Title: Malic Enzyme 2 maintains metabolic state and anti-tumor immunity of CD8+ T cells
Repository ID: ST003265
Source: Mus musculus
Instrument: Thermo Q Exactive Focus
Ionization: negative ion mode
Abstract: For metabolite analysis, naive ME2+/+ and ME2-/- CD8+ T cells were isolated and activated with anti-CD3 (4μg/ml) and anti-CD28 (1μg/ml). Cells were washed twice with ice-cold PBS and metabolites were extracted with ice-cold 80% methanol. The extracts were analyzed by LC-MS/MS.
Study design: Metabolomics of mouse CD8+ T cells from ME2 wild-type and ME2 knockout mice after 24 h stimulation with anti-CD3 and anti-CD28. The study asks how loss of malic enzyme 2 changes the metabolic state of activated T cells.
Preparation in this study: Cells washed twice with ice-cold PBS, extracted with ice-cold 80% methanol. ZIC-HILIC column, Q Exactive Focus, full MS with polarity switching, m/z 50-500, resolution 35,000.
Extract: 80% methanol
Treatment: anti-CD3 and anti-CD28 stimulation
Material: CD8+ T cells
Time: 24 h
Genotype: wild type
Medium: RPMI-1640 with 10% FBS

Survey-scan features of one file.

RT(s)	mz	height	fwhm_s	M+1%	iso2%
915	925.522	7.9e5	10	-	-
915	872.038	7.7e5	17	89	-
916	387.011	1.9e6	25	-	-
916	920.004	1.9e6	16	-	-
916	387.043	1.8e6	37	-	-
916	744.014	1.8e6	9	-	-
916	673.992	1.5e6	18	47	-
916	936.999	1.3e6	19	-	-
916	785.015	1.3e6	13	53	-
916	141.024	1.2e6	15	-	-
916	784.031	1.1e6	22	-	-
916	703.013	9.8e5	14	-	-
916	954.042	9.5e5	6	-	-
916	715.496	9.1e5	13	-	-
916	855.500	8.5e5	31	-	-
916	387.049	8.3e5	11	-	-
916	966.022	7.7e5	24	-	-
916	387.132	5.5e5	32	-	-
916	210.008	4.9e5	9	-	-
917	826.017	1.4e6	14	57	-
917	838.546	1.3e6	11	61	-
917	823.009	1.3e6	34	-	-
917	659.003	1.3e6	26	-	-
917	884.019	1.2e6	29	-	-
917	839.002	9.1e5	8	-	-
917	97.672	8.9e5	25	-	-
917	662.011	8.5e5	9	-	-
917	814.498	8.5e5	34	-	-
917	691.494	7.7e5	19	-	-
917	669.004	7.4e5	37	-	-
917	751.984	7.1e5	21	-	-
917	948.037	5.3e5	8	-	-
917	365.027	4.2e5	10	-	-
918	903.509	1.9e6	28	-	-
918	478.976	1.9e6	46	-	-
918	620.025	1.9e6	16	-	-
918	879.548	1.7e6	19	-	-
918	920.549	1.7e6	19	-	-
918	88.561	1.4e6	14	-	-
918	485.004	1.1e6	10	-	-
918	908.021	9.3e5	21	-	-
918	756.042	9.3e5	7	-	-
918	91.223	8.5e5	33	-	-
918	70.449	7.9e5	31	-	-
918	96.757	7.5e5	16	-	-
918	553.989	6.5e5	9	-	-
918	171.028	6.3e5	46	-	-
918	100.334	6.3e5	13	-	-
918	961.504	5.9e5	9	-	-
918	79.561	5.8e5	24	-	-
918	76.256	5.6e5	9	-	-
918	681.963	4.4e5	7	-	-
918	373.003	4.3e5	7	-	-
918	120.021	4.3e5	7	-	-
918	106.784	3.7e5	8	-	-
919	567.007	2.0e6	6	-	-
919	538.021	1.8e6	38	-	-
919	854.996	1.2e6	23	-	-
919	649.011	1.2e6	9	-	-
919	594.991	1.1e6	17	-	-
919	731.014	1.1e6	9	-	-
919	340.991	8.2e5	38	-	-
919	616.998	7.8e5	10	-	-
919	813.017	6.1e5	15	-	-
919	590.968	5.6e5	6	-	-
919	306.020	5.3e5	18	-	-
919	856.971	5.3e5	6	-	-
920	731.993	1.4e6	36	-	-
920	403.001	1.2e6	11	-	-
920	608.988	9.4e5	16	-	-
920	967.968	8.1e5	33	-	-
920	422.994	7.4e5	9	-	-
920	412.993	5.3e5	32	-	-
920	155.033	4.9e5	7	-	-
920	774.969	3.8e5	6	-	-
920	836.977	3.8e5	6	-	-
921	721.961	1.2e6	5	-	-
921	884.958	9.8e5	9	-	-
921	688.975	8.4e5	6	-	-
921	639.958	7.6e5	10	-	-
921	647.974	7.5e5	21	-	-
921	669.981	6.5e5	9	-	-
921	672.973	6.0e5	10	-	-
921	508.966	4.9e5	6	-	-
923	598.956	1.7e6	7	-	-
923	221.031	1.6e6	5	-	-
923	314.969	9.5e5	8	-	-
923	174.993	9.0e5	5	-	-
923	518.968	4.3e5	3	-	-
923	157.087	4.1e5	21	-	-
923	84.991	3.5e5	10	-	-
924	434.950	1.5e6	5	-	-
924	516.953	1.3e6	5	-	-
924	171.139	1.1e6	36	-	-
924	232.966	8.3e5	10	-	-
924	106.041	7.5e5	7	-	-
924	304.940	6.4e5	5	-	-
924	556.945	4.9e5	5	-	-
924	527.972	4.4e5	8	-	-
924	280.969	4.3e5	5	-	-
924	486.975	4.2e5	11	-	-
924	426.936	3.8e5	4	-	-
924	322.951	3.5e5	5	-	-
924	354.962	2.9e5	5	-	-
924	164.957	1.8e5	13	-	-
925	146.966	1.4e6	66	-	-
925	352.946	1.2e6	8	-	-
925	201.021	1.0e6	29	-	-
925	258.987	5.3e5	8	-	-
925	338.999	4.8e5	12	-	-
925	474.942	4.7e5	5	-	-
925	503.960	4.2e5	10	-	-
925	392.939	3.9e5	10	-	-
925	142.996	3.5e5	7	-	-
925	421.003	3.2e5	8	-	-
925	272.959	2.7e5	7	-	-
925	262.956	2.7e5	15	-	-
925	504.945	2.5e5	12	-	-
925	358.945	2.1e5	8	-	-
925	260.893	2.0e5	77	-	-
925	102.056	2.0e5	162	-	-
925	338.931	1.9e5	7	-	-
925	244.964	1.8e5	15	-	-
925	404.971	1.8e5	8	-	-
925	410.905	1.4e5	4	-	-
926	270.943	8.4e5	23	-	-
926	310.936	5.9e5	16	-	-
926	256.996	5.1e5	142	-	-
926	482.963	5.0e5	22	-	-
926	198.966	3.1e5	17	-	-
926	278.933	2.7e5	22	-	-
926	263.476	2.3e5	17	-	-
926	367.883	2.2e5	12	-	-
926	416.900	1.9e5	16	-	-
926	251.470	1.8e5	10	-	-
926	177.984	1.7e5	16	-	-
926	458.911	1.7e5	10	-	-
926	198.918	1.6e5	22	-	-
926	162.968	1.5e5	15	-	-
926	346.912	1.3e5	23	-	-
928	76.970	1.2e6	9	-	-
928	481.979	5.2e5	20	-	-
928	505.990	4.9e5	42	-	-
928	168.043	4.5e5	26	-	-
928	100.986	2.6e5	24	-	-
928	564.793	1.7e5	12	-	-
928	216.977	1.5e5	20	-	-
928	824.727	1.4e5	8	-	-
928	670.757	1.3e5	13	-	-
929	114.937	1.0e6	30	-	-
929	134.973	5.1e5	26	-	-
929	240.948	3.8e5	33	-	-
929	376.908	3.3e5	18	-	-
929	322.968	2.8e5	107	-	-
929	402.996	1.8e5	22	-	-
929	306.920	1.8e5	18	-	-
929	298.932	1.5e5	24	-	-
929	449.845	1.4e5	11	-	-
931	144.976	3.2e5	26	-	-
931	426.023	2.0e5	23	-	-
931	254.961	1.9e5	7	-	-
931	612.798	1.8e5	9	-	-
931	506.834	1.3e5	22	-	-
931	242.080	3.8e5	32	-	-
931	442.018	3.0e5	23	-	-
931	185.155	2.1e5	81	-	-
931	543.967	1.7e5	13	-	-
932	162.960	6.4e5	64	-	-
933	118.952	1.3e5	29	-	-
934	521.985	3.6e5	26	-	-
934	206.950	1.8e5	33	-	-
934	347.887	1.7e5	14	-	-
934	254.962	1.6e5	26	-	-
934	214.940	1.6e5	23	-	-
934	436.846	1.3e5	25	-	-
935	76.970	1.3e6	9	-	-
935	73.030	6.7e5	16	-	-
935	174.947	5.0e5	225	-	-
935	294.904	3.2e5	31	-	-
935	216.929	2.1e5	78	-	-
935	238.911	1.4e5	22	-	-
936	172.958	1.1e6	15	-	-
936	400.869	5.4e5	25	-	-
936	112.923	2.0e5	16	-	-
936	140.995	1.3e5	17	-	-
938	202.988	5.9e5	23	-	-
938	271.473	3.6e5	20	-	-
938	268.925	3.4e5	50	-	-
938	159.010	2.1e5	54	-	-
938	196.929	1.9e5	42	-	-
939	188.940	3.2e5	50	-	-
939	440.862	1.7e5	22	-	-
940	334.897	5.0e5	40	-	-
941	181.010	7.5e5	21	-	-
941	370.874	1.9e5	34	-	-
942	172.958	1.1e6	6	-	-
942	264.909	2.0e5	67	-	-
943	145.971	1.6e5	37	-	-
944	194.906	1.5e5	73	-	-
945	106.041	1.0e6	5	-	-
